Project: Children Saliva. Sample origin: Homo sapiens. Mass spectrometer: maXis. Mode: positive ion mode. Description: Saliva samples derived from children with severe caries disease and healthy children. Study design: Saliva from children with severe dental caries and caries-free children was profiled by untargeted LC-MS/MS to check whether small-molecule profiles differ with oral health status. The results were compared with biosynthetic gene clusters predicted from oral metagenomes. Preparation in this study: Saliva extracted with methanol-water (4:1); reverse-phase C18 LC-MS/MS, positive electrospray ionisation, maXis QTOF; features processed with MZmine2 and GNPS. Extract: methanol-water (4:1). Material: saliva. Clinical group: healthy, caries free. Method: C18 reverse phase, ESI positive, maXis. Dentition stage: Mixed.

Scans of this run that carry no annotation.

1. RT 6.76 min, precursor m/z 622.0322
147.0465 (7), 166.9555 (6), 219.1691 (5), 228.9086 (7), 247.9322 (6), 265.1143 (6), 289.9401 (6), 303.1331 (6), 303.2189 (6), 306.9473 (6), 311.9478 (7), 329.9566 (6), 343.1899 (100), 344.2013 (9), 345.1916 (5), 351.9526 (7), 455.9921 (5), 622.0297 (95)

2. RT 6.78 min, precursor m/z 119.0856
91.0552 (26), 119.0856 (100)

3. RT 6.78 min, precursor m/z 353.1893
76.9998 (11), 95.0842 (7), 97.0999 (12), 125.1313 (8), 145.1066 (5), 191.1816 (10), 214.0802 (7), 263.1914 (7), 264.2658 (7), 293.2089 (9), 312.1780 (8), 313.2802 (7), 316.9709 (7), 323.8213 (10), 331.3061 (35), 332.1173 (6), 337.1701 (9), 353.1906 (100)

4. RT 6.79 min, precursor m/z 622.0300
207.0985 (9), 209.0164 (9), 228.9135 (9), 246.9241 (15), 277.2149 (8), 301.1648 (10), 320.9872 (8), 331.9588 (10), 332.9391 (8), 333.9427 (9), 343.1891 (18), 361.2343 (9), 409.2391 (8), 475.9821 (16), 540.0046 (16), 597.6349 (10), 619.4434 (12), 622.0358 (100)

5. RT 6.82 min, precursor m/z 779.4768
193.1455 (20), 270.1339 (23), 287.1507 (23), 384.1931 (17), 400.2384 (22), 401.2283 (100), 402.2378 (49), 403.2428 (19), 416.0732 (22), 422.1311 (22), 498.2331 (18), 507.2652 (52), 509.2784 (27), 522.0249 (19), 560.2164 (20), 581.1296 (32), 662.9172 (28), 729.4240 (19)

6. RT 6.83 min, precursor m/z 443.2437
124.0135 (3), 148.0494 (4), 150.1279 (5), 175.0234 (4), 184.2022 (5), 204.0441 (3), 227.0862 (4), 231.0774 (3), 267.1245 (4), 276.9975 (3), 288.1382 (5), 351.6854 (4), 385.2007 (30), 386.2029 (4), 398.9978 (3), 401.2268 (3), 428.2825 (3), 443.2435 (100)

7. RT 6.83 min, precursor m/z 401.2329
145.0487 (5), 161.1344 (6), 313.1845 (4), 335.1475 (4), 362.8827 (4), 399.2177 (100)

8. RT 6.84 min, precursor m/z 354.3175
99.0610 (20), 115.0762 (26), 127.0956 (30), 186.1239 (26), 200.0560 (16), 201.0969 (14), 205.2004 (22), 264.1998 (16), 279.1586 (23), 309.2522 (17), 311.1356 (16), 313.2863 (86), 331.3105 (40), 332.3034 (25), 336.3234 (22), 338.2708 (19), 339.2840 (15), 354.3146 (100)

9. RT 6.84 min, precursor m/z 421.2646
97.0625 (30), 145.0299 (28), 175.0423 (80), 177.0210 (22), 178.0265 (24), 193.0494 (15), 217.0557 (48), 235.0643 (14), 236.0680 (15), 296.1784 (13), 309.1215 (30), 361.2389 (100), 362.2425 (17), 363.2150 (15), 379.2219 (13), 403.2563 (63), 405.3482 (20), 419.2236 (16)

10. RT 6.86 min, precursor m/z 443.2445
191.0753 (13), 253.0113 (29), 287.1406 (22), 290.0935 (10), 299.1333 (15), 301.1376 (18), 332.1318 (24), 385.2008 (46), 387.2106 (18), 388.8403 (14), 397.2701 (22), 419.2729 (8), 423.2624 (11), 440.3128 (16), 441.2912 (19), 443.2429 (100)

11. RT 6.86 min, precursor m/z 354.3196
151.0757 (30), 190.0240 (21), 211.1623 (27), 263.1983 (22), 277.2214 (24), 281.2173 (15), 295.2866 (18), 297.2277 (23), 313.1831 (25), 313.2185 (19), 313.2905 (19), 314.2310 (6), 331.3031 (87), 332.3002 (47), 332.9009 (19), 335.2298 (15), 352.3218 (14), 354.3174 (100)

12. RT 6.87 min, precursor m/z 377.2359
102.9883 (19), 119.0162 (63), 120.9955 (65), 125.1304 (11), 128.1463 (9), 139.0070 (59), 167.1861 (12), 191.0378 (100), 192.0355 (10), 195.1203 (11), 209.0492 (26), 210.0529 (16), 253.1396 (8), 287.0882 (8), 307.1886 (12), 329.2937 (8), 361.0514 (10), 375.2534 (19)

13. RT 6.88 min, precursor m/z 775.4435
173.0580 (8), 221.0111 (8), 261.8124 (8), 347.2814 (8), 369.1463 (7), 377.2994 (7), 381.8337 (11), 385.8864 (7), 395.2318 (10), 399.2226 (100), 400.2203 (30), 401.2177 (15), 409.2389 (14), 410.2433 (10), 435.2018 (8), 445.3266 (10), 463.1277 (8), 518.8563 (7)

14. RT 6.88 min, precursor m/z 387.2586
87.0269 (17), 97.0661 (100), 121.1044 (15), 128.0173 (17), 141.0350 (30), 143.0285 (25), 147.0463 (57), 173.0710 (15), 183.0443 (19), 201.0627 (17), 225.0338 (24), 316.9974 (19), 366.1654 (20), 368.3219 (15), 369.2431 (17), 369.2689 (21), 385.2040 (52), 387.2576 (72)

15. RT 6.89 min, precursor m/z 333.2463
104.8633 (13), 127.1137 (50), 133.0803 (81), 145.0343 (95), 147.0449 (100), 157.0984 (12), 165.0234 (27), 169.1002 (45), 169.2008 (73), 241.8078 (14), 243.2124 (50), 290.9700 (56), 296.0548 (46), 306.1048 (9), 308.8993 (34), 309.2209 (28)

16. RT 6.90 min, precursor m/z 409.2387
122.0646 (11), 141.9584 (12), 205.0561 (10), 240.0407 (14), 249.9989 (10), 251.0606 (13), 300.1757 (10), 303.2336 (12), 307.1477 (10), 307.1858 (11), 309.2466 (11), 312.1709 (50), 313.1760 (14), 321.0376 (10), 344.1779 (12), 369.1718 (11), 407.2462 (17), 409.2395 (100)

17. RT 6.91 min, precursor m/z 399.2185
139.0566 (14), 143.0350 (16), 228.0715 (11), 253.1393 (11), 283.7130 (17), 285.1768 (10), 291.2656 (10), 293.7122 (18), 299.1562 (12), 303.1847 (9), 319.3002 (17), 349.2377 (8), 377.1566 (17), 382.2206 (18), 382.8066 (19), 397.2260 (21), 397.2777 (25), 399.2128 (100)

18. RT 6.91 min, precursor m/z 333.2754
101.0619 (9), 123.0762 (6), 129.0153 (3), 167.0371 (8), 235.1710 (5), 241.2690 (11), 255.2307 (5), 267.1571 (8), 297.2403 (6), 298.2371 (2), 314.2865 (2), 315.2501 (7), 331.2316 (9), 333.2782 (100)

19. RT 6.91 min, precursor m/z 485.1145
123.1175 (10), 184.1451 (12), 203.0919 (12), 211.2086 (9), 226.0505 (17), 245.0882 (19), 271.1578 (11), 283.0731 (16), 297.1993 (9), 302.0566 (16), 329.2393 (10), 355.1892 (17), 421.1502 (14), 427.0553 (10), 465.4068 (12), 469.3477 (20), 483.2336 (18), 485.1093 (100)

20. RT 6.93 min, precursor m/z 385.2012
136.0731 (21), 165.0047 (21), 181.1716 (5), 182.0192 (14), 225.0251 (5), 266.2062 (17), 285.1722 (55), 286.1857 (21), 303.1827 (30), 313.2695 (5), 336.1725 (14), 346.2404 (13), 359.2243 (17), 369.2607 (9), 383.2200 (20), 385.2008 (100)

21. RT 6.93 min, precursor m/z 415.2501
80.9482 (6), 125.1385 (5), 127.0714 (5), 141.1003 (5), 175.0373 (11), 184.0636 (10), 263.1967 (5), 303.2448 (4), 310.1978 (6), 313.1820 (5), 355.0709 (4), 357.2054 (13), 358.2001 (6), 381.2285 (5), 390.7894 (4), 410.2775 (5), 413.2704 (5), 415.2479 (100)

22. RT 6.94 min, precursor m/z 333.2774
87.0804 (18), 90.9756 (17), 100.1214 (20), 119.0791 (5), 137.1318 (11), 149.0270 (75), 149.8147 (8), 167.0396 (29), 195.8620 (22), 196.8979 (14), 258.9071 (12), 309.2094 (12), 317.2435 (21), 331.2271 (16), 331.3193 (10), 333.2773 (100)

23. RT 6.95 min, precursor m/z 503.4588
95.0896 (3), 123.1150 (5), 181.1940 (3), 200.1510 (4), 227.1060 (3), 236.1993 (2), 239.0375 (2), 347.2932 (3), 364.3187 (5), 402.3717 (5), 403.3739 (2), 430.3658 (18), 431.3783 (10), 443.3318 (4), 499.2043 (2), 501.2929 (6), 501.3404 (3), 503.4563 (100)

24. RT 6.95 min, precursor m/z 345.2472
85.1016 (39), 120.9857 (6), 136.0509 (23), 159.0482 (19), 163.0725 (5), 169.1599 (25), 169.1963 (15), 175.1447 (18), 263.2037 (16), 285.2376 (28), 303.1902 (16), 303.2248 (16), 305.1471 (13), 311.2810 (28), 322.9369 (22), 330.8247 (8), 345.2479 (100)

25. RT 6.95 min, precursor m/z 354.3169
99.0904 (11), 101.0041 (13), 101.0606 (9), 113.0778 (10), 149.0203 (9), 151.0217 (11), 209.1126 (11), 221.0569 (10), 223.1640 (12), 313.2927 (12), 331.2991 (31), 332.2146 (15), 333.2465 (12), 333.2981 (15), 335.2841 (21), 337.3443 (11), 352.3257 (9), 354.3138 (100)

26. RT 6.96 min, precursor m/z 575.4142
137.0647 (5), 212.0974 (3), 235.0929 (6), 283.2314 (4), 309.1470 (5), 341.0699 (5), 374.2972 (6), 391.0710 (6), 414.9229 (4), 415.2184 (4), 425.2047 (3), 439.8941 (4), 528.3174 (4), 548.1377 (3), 561.0793 (5), 572.4514 (11), 573.5358 (7), 575.4120 (100)

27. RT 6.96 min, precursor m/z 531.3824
99.0856 (4), 175.1342 (4), 178.0874 (4), 233.1764 (5), 295.1249 (4), 305.2487 (6), 341.2293 (4), 357.1965 (4), 362.9995 (3), 383.2478 (4), 431.1259 (5), 453.3030 (3), 471.3183 (9), 479.3138 (4), 495.2563 (4), 528.4468 (5), 529.3521 (3), 531.3840 (100)

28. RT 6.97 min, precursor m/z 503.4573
123.1194 (15), 163.1737 (5), 167.1398 (4), 244.1773 (2), 250.0840 (2), 267.2672 (3), 346.3111 (3), 357.2833 (3), 368.1442 (2), 402.3751 (5), 430.3679 (24), 431.3625 (5), 431.4008 (3), 431.4347 (3), 444.2093 (2), 501.3037 (2), 501.3735 (4), 503.4567 (100)

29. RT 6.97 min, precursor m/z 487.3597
177.0882 (5), 204.0480 (3), 204.0704 (3), 256.1058 (4), 277.2174 (6), 284.1953 (4), 305.2372 (6), 318.2348 (3), 369.2691 (4), 393.2910 (4), 416.3573 (5), 425.3605 (3), 456.3454 (6), 485.1092 (10), 485.2841 (4), 485.4032 (4), 485.4388 (4), 487.3622 (100)

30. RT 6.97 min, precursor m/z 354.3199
95.0198 (16), 95.0885 (15), 99.0643 (10), 101.0405 (14), 145.1014 (12), 148.0869 (18), 221.1217 (14), 243.2144 (12), 271.1727 (18), 313.2959 (30), 331.1898 (12), 331.3033 (67), 332.3021 (16), 334.2415 (13), 352.2708 (11), 352.3216 (18), 352.3688 (16), 354.3223 (100)

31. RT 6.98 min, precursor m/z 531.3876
101.0729 (20), 117.0874 (26), 153.0741 (24), 175.1423 (24), 193.1892 (30), 217.0523 (14), 277.2151 (20), 318.9064 (21), 413.1259 (14), 415.2617 (23), 447.2106 (16), 455.2351 (14), 497.4233 (21), 498.8791 (15), 515.3525 (12), 529.3242 (20), 529.3694 (30), 531.3881 (100)

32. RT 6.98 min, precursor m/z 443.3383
149.0198 (4), 163.1447 (4), 202.1528 (5), 225.1075 (4), 243.0768 (3), 254.2423 (5), 350.7928 (4), 367.2783 (2), 385.1678 (3), 387.2802 (1), 402.8813 (4), 420.0906 (2), 441.3129 (3), 443.3327 (100)

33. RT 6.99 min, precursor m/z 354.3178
117.0652 (18), 125.1167 (19), 129.0728 (16), 147.0905 (20), 160.9982 (16), 175.1425 (18), 264.2411 (19), 301.1831 (20), 313.3127 (15), 314.3127 (19), 314.9070 (21), 331.3046 (100), 335.2889 (28), 336.3293 (16), 337.3302 (16), 349.3210 (20), 352.3570 (22), 354.3174 (59)

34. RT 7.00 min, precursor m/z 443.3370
95.0840 (17), 159.0204 (7), 183.1403 (17), 201.0613 (12), 229.1489 (18), 265.2501 (10), 268.2328 (10), 316.7881 (11), 329.8113 (10), 344.1118 (12), 357.2359 (10), 378.9557 (7), 381.3393 (7), 399.2038 (10), 406.2875 (6), 428.2801 (10), 441.4019 (12), 443.3313 (100)

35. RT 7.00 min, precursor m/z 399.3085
95.0836 (75), 233.9920 (77), 242.1427 (50), 257.0240 (57), 303.1707 (69), 304.8354 (40), 315.2360 (54), 321.2793 (59), 342.2258 (58), 349.2707 (41), 354.2988 (50), 355.2628 (58), 357.1909 (54), 357.2546 (75), 363.2180 (50), 374.2065 (61), 379.2477 (42), 380.7322 (100)

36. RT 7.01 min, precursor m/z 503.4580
99.0426 (4), 121.0647 (3), 123.1191 (6), 140.1469 (4), 208.0927 (4), 221.1343 (3), 222.1565 (3), 303.3039 (4), 353.3057 (3), 364.3207 (4), 402.3608 (3), 420.8242 (3), 430.3721 (12), 431.3701 (10), 463.0284 (3), 498.9261 (4), 501.2526 (4), 503.4543 (100)

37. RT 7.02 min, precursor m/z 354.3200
99.0769 (15), 145.0464 (17), 153.1625 (17), 165.0974 (22), 166.0976 (17), 195.2114 (13), 202.1296 (13), 225.1861 (15), 245.2305 (22), 251.2993 (13), 292.2453 (17), 295.2822 (24), 296.2950 (12), 313.2846 (18), 331.3015 (100), 331.3486 (12), 335.2743 (13), 354.3206 (87)

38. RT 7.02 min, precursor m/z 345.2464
83.0834 (27), 102.9839 (72), 105.0003 (75), 120.9949 (49), 123.0115 (94), 127.1100 (43), 133.9309 (29), 158.9985 (40), 169.1937 (39), 177.0573 (26), 228.1237 (39), 245.1892 (34), 290.1933 (25), 291.1955 (100), 301.0665 (33), 301.2990 (32), 304.0893 (45), 345.2417 (60)

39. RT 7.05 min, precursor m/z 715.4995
313.1787 (29), 314.1760 (10), 369.1998 (6), 369.2424 (100), 370.2447 (18), 371.2433 (6), 401.7955 (4), 403.8195 (4), 479.6933 (4)

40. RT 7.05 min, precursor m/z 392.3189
105.0001 (100), 123.0119 (29), 133.0315 (19), 149.0450 (19), 177.0871 (39), 207.0724 (38), 207.0963 (46), 209.2318 (22), 225.0787 (26), 256.2580 (19), 264.2643 (24), 273.1930 (34), 275.0266 (25), 278.2501 (23), 283.1564 (57), 291.2000 (37), 314.2096 (20), 347.2597 (46)

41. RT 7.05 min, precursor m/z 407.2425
147.0479 (37), 148.9848 (41), 151.1475 (47), 165.0553 (82), 184.0805 (63), 195.1187 (48), 200.0618 (43), 237.0700 (45), 240.0682 (39), 313.1863 (41), 345.2552 (47), 352.1725 (32), 366.7227 (33), 367.2256 (59), 368.2294 (100), 369.2609 (57), 400.1854 (30), 405.3480 (92)

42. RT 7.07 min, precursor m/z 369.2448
109.1065 (40), 114.0940 (30), 121.0366 (32), 228.1235 (63), 257.1932 (22), 304.0051 (28), 313.1883 (98), 314.1867 (68), 315.1744 (31), 321.2733 (21), 327.2226 (30), 328.2360 (17), 335.3032 (31), 338.8347 (31), 350.3022 (28), 353.2745 (28), 354.2106 (29), 367.2297 (100)

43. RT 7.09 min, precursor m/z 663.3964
133.0820 (8), 228.1192 (11), 241.0072 (8), 254.0079 (9), 300.2201 (14), 306.8486 (9), 343.1921 (100), 344.1971 (8), 345.1915 (11), 377.2590 (8), 442.0942 (9), 444.3495 (13), 455.1977 (9), 469.3221 (9), 551.2845 (9), 608.4708 (11), 618.6405 (8), 661.4449 (8)

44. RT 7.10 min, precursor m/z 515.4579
80.9468 (8), 101.0610 (9), 123.1154 (22), 124.1188 (14), 133.0842 (7), 164.0684 (9), 166.0730 (7), 183.2128 (10), 219.1742 (8), 222.1445 (9), 236.1523 (7), 316.8821 (11), 376.3167 (7), 442.3658 (38), 444.3725 (13), 454.8569 (7), 513.4242 (9), 515.4529 (100)

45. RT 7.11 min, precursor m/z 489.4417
149.0599 (7), 163.0650 (7), 197.1112 (7), 213.0759 (5), 218.0754 (7), 237.1458 (5), 243.2317 (8), 267.0428 (6), 277.0975 (5), 349.2738 (5), 389.3607 (6), 402.7836 (5), 416.3523 (24), 417.3546 (6), 418.3672 (13), 419.4015 (6), 487.3061 (39), 489.4377 (100)

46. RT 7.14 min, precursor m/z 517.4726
97.0675 (6), 123.1164 (23), 163.0702 (5), 195.0968 (6), 279.3223 (5), 302.1401 (5), 315.1276 (5), 328.3664 (5), 359.2160 (5), 427.2084 (5), 442.3686 (11), 444.3891 (21), 445.3870 (9), 455.0505 (5), 498.2022 (6), 500.3759 (5), 515.4573 (74), 517.4720 (100)

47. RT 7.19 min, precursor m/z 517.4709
110.0235 (7), 123.1189 (17), 217.0481 (6), 266.1983 (7), 273.2019 (8), 275.1281 (6), 279.0909 (6), 286.9924 (6), 339.2009 (7), 376.3217 (6), 378.3314 (11), 379.3416 (7), 442.3622 (26), 444.3815 (23), 445.3864 (6), 459.2366 (7), 515.4534 (52), 517.4741 (100)

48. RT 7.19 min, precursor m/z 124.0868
107.0875 (16), 124.0898 (100)

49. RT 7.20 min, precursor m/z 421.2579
95.0837 (4), 179.0725 (13), 279.3176 (4), 289.1065 (17), 292.1094 (10), 293.1330 (14), 337.1780 (21), 340.1861 (9), 353.2646 (9), 355.1729 (15), 358.2396 (10), 359.2845 (5), 401.2025 (11), 402.3499 (13), 405.2812 (10), 415.1948 (17), 419.2713 (5), 421.2589 (100)

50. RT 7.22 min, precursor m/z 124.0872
91.0553 (12), 124.0871 (100)

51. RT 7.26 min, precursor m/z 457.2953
137.0945 (9), 173.1164 (4), 195.1366 (13), 243.2294 (9), 257.2119 (6), 298.8643 (8), 329.1767 (93), 330.1775 (36), 331.1734 (10), 343.0178 (5), 345.2028 (7), 369.2347 (4), 416.1589 (5), 419.2123 (4), 428.3086 (8), 455.2717 (10), 455.3134 (5), 457.2952 (100)

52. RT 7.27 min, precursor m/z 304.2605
97.0962 (9), 111.1147 (8), 161.1330 (9), 165.0837 (11), 220.0013 (11), 239.8895 (7), 241.1435 (7), 276.8753 (8), 287.2729 (8), 289.7831 (5), 299.8945 (5), 302.3029 (7), 304.2574 (100)

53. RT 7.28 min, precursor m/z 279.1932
81.1059 (7), 111.0804 (12), 111.1160 (11), 135.1189 (17), 149.0229 (25), 170.1509 (10), 171.1451 (13), 207.1804 (9), 225.8690 (12), 242.8436 (12), 265.2474 (16), 267.0479 (11), 277.2133 (10), 279.1899 (100)

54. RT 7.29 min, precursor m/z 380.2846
93.0711 (31), 103.0203 (33), 120.9793 (38), 120.9905 (37), 165.0028 (24), 192.9990 (33), 193.0645 (23), 217.0331 (19), 237.1703 (22), 239.8161 (21), 245.2248 (19), 275.1959 (20), 307.1865 (31), 307.2199 (18), 361.1861 (17), 363.2562 (55), 363.3274 (19), 380.2891 (100)

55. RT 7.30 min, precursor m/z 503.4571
123.1166 (3), 124.0876 (2), 220.1548 (2), 252.1953 (2), 278.1763 (2), 357.2943 (2), 364.3204 (6), 384.3647 (3), 412.3508 (3), 430.3679 (27), 431.3719 (5), 432.3737 (4), 457.2328 (2), 501.3763 (48), 503.4544 (100)

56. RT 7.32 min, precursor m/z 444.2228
85.1019 (10), 99.1221 (15), 113.1296 (12), 167.0035 (10), 187.0206 (23), 201.1322 (9), 228.0283 (11), 230.0189 (11), 274.0372 (13), 276.0332 (100), 292.0432 (24), 310.2131 (14), 316.3013 (11), 363.2488 (14), 381.9725 (9), 409.2390 (12), 423.2122 (9), 444.2207 (21)

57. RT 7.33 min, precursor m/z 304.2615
117.0592 (21), 162.9070 (92), 195.0773 (42), 195.0968 (100), 299.8687 (64)

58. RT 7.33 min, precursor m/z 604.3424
121.0893 (29), 175.1293 (23), 244.1620 (26), 247.0567 (24), 304.2491 (36), 305.0576 (35), 307.2571 (24), 313.1945 (30), 323.2577 (24), 325.2809 (34), 345.1206 (25), 363.1320 (35), 388.2274 (24), 418.1399 (52), 459.2806 (26), 526.0895 (26), 601.3543 (25), 604.3410 (100)

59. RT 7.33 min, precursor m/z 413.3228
115.0798 (13), 135.0445 (20), 210.1403 (7), 251.0135 (7), 257.0958 (8), 275.2436 (11), 284.8215 (9), 292.3068 (15), 295.1903 (7), 336.2153 (14), 374.7264 (10), 394.2364 (8), 394.3787 (8), 411.2452 (11), 411.3093 (7), 413.3228 (100)

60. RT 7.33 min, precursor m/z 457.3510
107.9668 (12), 109.0981 (12), 125.0850 (10), 160.0031 (14), 165.0912 (13), 183.0534 (21), 186.0637 (14), 243.2133 (18), 269.8391 (14), 393.7342 (11), 414.2378 (12), 416.2284 (11), 418.3326 (11), 433.1659 (12), 435.3307 (13), 438.3396 (10), 455.2292 (18), 457.3511 (100)
